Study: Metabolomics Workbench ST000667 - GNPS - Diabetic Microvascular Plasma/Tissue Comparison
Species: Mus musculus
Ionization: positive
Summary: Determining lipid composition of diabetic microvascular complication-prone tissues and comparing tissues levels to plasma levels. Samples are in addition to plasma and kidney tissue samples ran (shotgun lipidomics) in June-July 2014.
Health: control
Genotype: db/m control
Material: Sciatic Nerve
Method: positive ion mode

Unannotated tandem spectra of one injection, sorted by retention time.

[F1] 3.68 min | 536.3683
536.371 (999) 519.151 (96) 518.354 (71) 415.033 (92) 395.357 (174)
395.345 (169) 364.373 (96) 299.063 (61) 281.054 (128) 195.043 (82)

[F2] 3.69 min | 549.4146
549.417 (999) 540.901 (370) 532.141 (50) 237.081 (32) 221.140 (38)
195.038 (85) 177.115 (43) 133.086 (162) 128.954 (35) 89.062 (80)

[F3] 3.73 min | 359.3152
342.098 (999) 341.303 (503) 317.071 (145) 299.028 (141) 298.950 (612)
264.235 (199) 256.970 (131) 239.003 (299) 214.965 (149) 136.931 (257)

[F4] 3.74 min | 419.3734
402.332 (431) 402.230 (493) 383.346 (722) 358.966 (310) 338.963 (933)
314.995 (999) 298.948 (637) 251.048 (292) 149.024 (837) 127.148 (312)

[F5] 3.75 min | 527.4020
527.403 (999) 518.894 (542) 492.431 (61) 416.050 (75) 328.188 (50)
327.203 (83) 221.134 (41) 172.137 (100) 133.082 (74) 89.061 (141)

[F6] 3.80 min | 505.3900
505.394 (391) 496.887 (97) 496.873 (741) 447.298 (999) 444.988 (236)
231.151 (76) 195.036 (239) 177.112 (87) 133.082 (140) 124.079 (55)

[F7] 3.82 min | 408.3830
408.381 (634) 391.356 (458) 391.280 (484) 373.339 (81) 320.294 (66)
279.156 (171) 195.123 (207) 167.036 (120) 149.023 (999) 113.133 (74)

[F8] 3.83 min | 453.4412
436.308 (164) 410.411 (212) 396.399 (209) 393.246 (156) 331.008 (191)
259.063 (999) 239.151 (440) 217.013 (406) 195.034 (220) 59.063 (474)

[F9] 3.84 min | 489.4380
489.441 (999) 487.867 (15) 472.313 (24) 416.355 (159) 350.312 (18)
348.285 (10) 254.983 (9) 237.083 (68) 195.033 (64) 123.119 (46)

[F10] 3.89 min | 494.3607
494.356 (999) 477.300 (23) 476.353 (118) 434.290 (371) 420.326 (56)
392.281 (41) 374.270 (190) 340.358 (180) 322.345 (371) 155.010 (36)

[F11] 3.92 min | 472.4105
472.405 (999) 457.296 (18) 454.283 (52) 437.278 (17) 419.397 (59)
411.985 (100) 324.064 (15) 290.955 (14) 195.037 (40) 59.063 (334)

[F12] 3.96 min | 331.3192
331.315 (139) 314.147 (916) 273.016 (541) 206.091 (360) 205.083 (396)
150.026 (588) 149.024 (999) 128.955 (186) 92.058 (544) 91.056 (757)

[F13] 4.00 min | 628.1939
628.194 (529) 445.120 (280) 429.086 (167) 371.101 (999) 355.070 (959)
341.017 (159) 297.083 (87) 281.052 (174) 266.999 (166) 223.064 (255)

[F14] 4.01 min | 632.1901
632.188 (999) 449.119 (230) 375.094 (263) 374.100 (332) 373.097 (630)
371.101 (210) 359.066 (543) 358.068 (366) 357.068 (739) 225.059 (364)

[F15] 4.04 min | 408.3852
391.359 (107) 391.307 (26) 391.283 (429) 279.165 (40) 261.154 (40)
167.033 (114) 149.023 (999) 113.132 (25) 71.084 (19) 57.071 (22)

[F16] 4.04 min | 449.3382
449.338 (999) 244.827 (45) 195.035 (61) 59.063 (977)

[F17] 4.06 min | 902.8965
902.895 (26) 886.365 (468) 885.361 (999) 808.321 (23) 807.317 (108)
768.291 (31) 767.285 (141) 729.270 (18) 689.239 (58) 649.208 (48)

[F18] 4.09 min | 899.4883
896.388 (31) 895.376 (123) 891.375 (999) 891.350 (215) 891.317 (123)
885.369 (92)

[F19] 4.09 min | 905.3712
888.377 (999) 887.374 (89) 886.371 (128) 885.369 (168) 810.330 (33)
809.325 (15) 770.300 (45) 769.297 (27) 768.295 (12) 767.288 (13)

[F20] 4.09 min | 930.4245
930.423 (999) 908.342 (77) 907.317 (97) 888.389 (274) 888.338 (43)
886.353 (44) 885.367 (640) 807.307 (68) 767.311 (66) 767.268 (38)

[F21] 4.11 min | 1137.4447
1137.450 (290) 1079.428 (24) 1079.385 (33) 943.414 (999) 253.088 (265)
195.035 (94) 59.063 (25)

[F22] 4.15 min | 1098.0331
1098.026 (11) 908.352 (12) 903.395 (86) 902.896 (87) 902.394 (181)
886.369 (569) 885.368 (999) 807.322 (24) 767.293 (42) 391.288 (31)

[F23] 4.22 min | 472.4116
472.408 (999) 457.287 (125) 437.393 (75) 437.345 (311) 413.267 (137)
409.343 (55) 381.282 (70) 351.257 (72) 285.300 (61) 59.063 (509)

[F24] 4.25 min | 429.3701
429.367 (604) 371.055 (614) 329.008 (269) 268.946 (102) 268.257 (57)
236.970 (39) 235.070 (49) 195.035 (329) 116.970 (62) 59.063 (999)

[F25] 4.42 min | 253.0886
253.091 (141) 195.036 (999) 152.991 (23) 134.979 (50) 116.969 (673)
114.955 (26) 88.938 (26) 59.064 (385)

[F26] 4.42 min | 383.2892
383.287 (999) 368.427 (142) 357.017 (140) 301.138 (192) 260.970 (95)
200.964 (42) 198.957 (62) 157.102 (37) 59.069 (34) 59.063 (34)

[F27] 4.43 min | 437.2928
437.295 (108) 395.282 (163) 392.249 (82) 377.270 (999) 316.991 (74)
314.994 (73) 274.973 (86) 256.966 (350) 59.064 (119)

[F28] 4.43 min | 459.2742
459.275 (999) 417.257 (39) 398.991 (134) 396.999 (57) 338.970 (176)
274.970 (48) 256.958 (46)

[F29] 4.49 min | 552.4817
552.481 (999) 535.450 (824) 385.371 (39) 283.184 (214) 239.149 (31)
195.131 (19) 177.121 (18) 177.110 (49) 133.085 (87) 89.062 (90)

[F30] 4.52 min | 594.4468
594.453 (999) 576.444 (28) 552.299 (72) 534.258 (101) 487.053 (51)
457.002 (41) 274.970 (213) 256.963 (349) 195.035 (55) 184.074 (583)

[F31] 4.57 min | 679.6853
679.680 (999) 342.360 (198) 342.103 (113) 341.351 (602) 341.090 (149)
340.349 (715) 339.344 (639) 338.343 (241) 324.322 (75) 121.101 (50)

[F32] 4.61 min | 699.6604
699.666 (50) 505.470 (999) 504.458 (78) 503.455 (23) 432.382 (49)
362.331 (159) 361.327 (352) 360.324 (194)

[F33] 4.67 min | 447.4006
447.399 (455) 429.374 (30) 429.253 (35) 389.064 (131) 371.056 (167)
253.089 (642) 195.036 (999) 134.979 (29) 116.968 (154) 59.063 (149)

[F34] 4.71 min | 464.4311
464.431 (339) 447.404 (999) 447.125 (22) 447.108 (23) 429.251 (475)
423.322 (36) 195.123 (82) 177.113 (19) 133.087 (46) 89.061 (61)

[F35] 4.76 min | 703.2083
703.213 (999) 446.119 (288) 430.087 (323) 429.087 (203) 372.100 (281)
371.099 (335) 356.071 (424) 355.069 (424) 342.019 (145) 341.020 (146)

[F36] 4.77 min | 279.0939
279.091 (879) 219.053 (182) 219.017 (77) 201.046 (379) 177.007 (111)
159.032 (226) 158.997 (528) 149.023 (254) 116.987 (82) 98.976 (999)

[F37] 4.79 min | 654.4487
654.453 (999) 637.319 (161) 637.299 (392) 581.258 (170) 581.235 (85)
487.325 (523) 431.260 (404) 337.219 (156) 325.219 (647) 269.151 (110)

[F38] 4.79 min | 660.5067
660.505 (374) 625.316 (11) 600.299 (11) 549.034 (15) 499.449 (14)
466.460 (14) 184.103 (15) 184.074 (999) 124.999 (24) 86.097 (17)

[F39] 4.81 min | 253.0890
253.092 (153) 195.036 (999) 152.990 (35) 134.979 (80) 116.969 (736)
114.952 (35) 88.938 (28) 59.063 (432)

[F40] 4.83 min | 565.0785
565.076 (86) 398.949 (19) 371.054 (999) 360.926 (28) 353.041 (27)
329.008 (193) 310.995 (89) 268.953 (39) 195.037 (320) 116.968 (72)

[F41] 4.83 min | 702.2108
702.213 (999) 667.175 (158) 445.121 (483) 429.088 (508) 371.101 (688)
355.070 (823) 341.018 (332) 281.051 (224) 267.000 (122) 223.064 (185)

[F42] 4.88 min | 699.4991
699.489 (103) 555.399 (13) 519.483 (12) 517.480 (113) 505.472 (999)
505.267 (24) 432.402 (17) 432.375 (86) 184.073 (57) 124.999 (12)

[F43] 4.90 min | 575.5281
575.530 (138) 558.463 (910) 540.437 (159) 517.469 (999) 514.978 (34)
484.393 (89) 444.379 (136) 426.378 (10) 381.340 (40) 123.122 (34)

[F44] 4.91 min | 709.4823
709.474 (211) 517.465 (28) 515.457 (999) 184.071 (80)

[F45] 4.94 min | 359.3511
342.097 (999) 333.030 (90) 299.057 (113) 298.954 (284) 239.002 (447)
217.018 (193) 216.023 (96) 178.977 (110) 136.930 (173) 59.062 (132)

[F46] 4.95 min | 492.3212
492.322 (764) 475.290 (842) 419.245 (468) 419.228 (235) 363.175 (999)
307.103 (152) 251.062 (70) 251.044 (316) 195.039 (61) 59.058 (67)

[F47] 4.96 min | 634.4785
634.473 (999) 593.092 (22) 440.457 (56) 440.442 (56) 352.378 (50)
184.074 (582)

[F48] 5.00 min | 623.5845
623.583 (999) 547.531 (49) 519.270 (48) 429.347 (44) 371.051 (276)
337.292 (43) 329.012 (38) 286.251 (118) 59.067 (151) 59.061 (33)

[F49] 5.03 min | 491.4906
491.493 (999) 474.469 (62) 431.244 (12) 418.396 (70) 135.121 (13)
59.071 (20) 59.063 (111) 58.072 (13) 58.068 (9)

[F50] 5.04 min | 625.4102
625.402 (999) 431.136 (50) 431.113 (347) 237.084 (836) 195.031 (200)
116.969 (39) 105.067 (37) 59.063 (28)

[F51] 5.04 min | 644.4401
627.413 (999) 253.087 (52) 105.069 (75)

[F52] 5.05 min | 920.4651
920.470 (999) 858.202 (72) 833.455 (195) 812.407 (52) 726.514 (190)
532.515 (47) 532.493 (543) 505.200 (708) 503.189 (55) 371.060 (47)

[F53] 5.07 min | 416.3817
399.350 (999) 399.327 (372) 399.247 (559) 357.253 (151) 355.970 (201)
299.160 (460) 273.206 (176) 255.193 (568) 199.074 (150) 127.150 (120)

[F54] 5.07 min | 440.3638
423.432 (429) 423.419 (101) 423.358 (50) 423.330 (202) 423.236 (151)
369.385 (141) 352.359 (999) 195.036 (103) 89.060 (69)

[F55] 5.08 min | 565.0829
371.051 (999) 353.047 (11) 329.002 (130) 311.015 (11) 310.993 (44)
295.006 (12) 268.943 (21) 195.036 (197) 159.015 (15) 116.968 (22)

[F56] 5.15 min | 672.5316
672.542 (999) 655.454 (49) 614.486 (32) 549.335 (31) 530.428 (198)
521.368 (53) 512.423 (237) 386.299 (47) 376.257 (35) 358.248 (117)

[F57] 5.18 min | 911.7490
911.748 (884) 894.719 (374) 726.533 (66) 660.355 (55) 599.434 (999)
519.481 (73) 349.260 (49) 291.214 (60) 233.176 (68) 175.134 (77)

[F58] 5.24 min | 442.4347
442.437 (999) 425.434 (127) 425.313 (203) 407.390 (55) 361.384 (39)
353.346 (116) 320.000 (25) 175.125 (18) 120.065 (20) 59.063 (964)

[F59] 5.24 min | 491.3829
491.385 (999) 195.039 (64) 59.063 (607)

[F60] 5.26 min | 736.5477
736.555 (215) 678.504 (999) 618.184 (68) 595.467 (178) 563.075 (32)
551.497 (103) 519.490 (176) 446.408 (46) 217.017 (37) 184.073 (241)
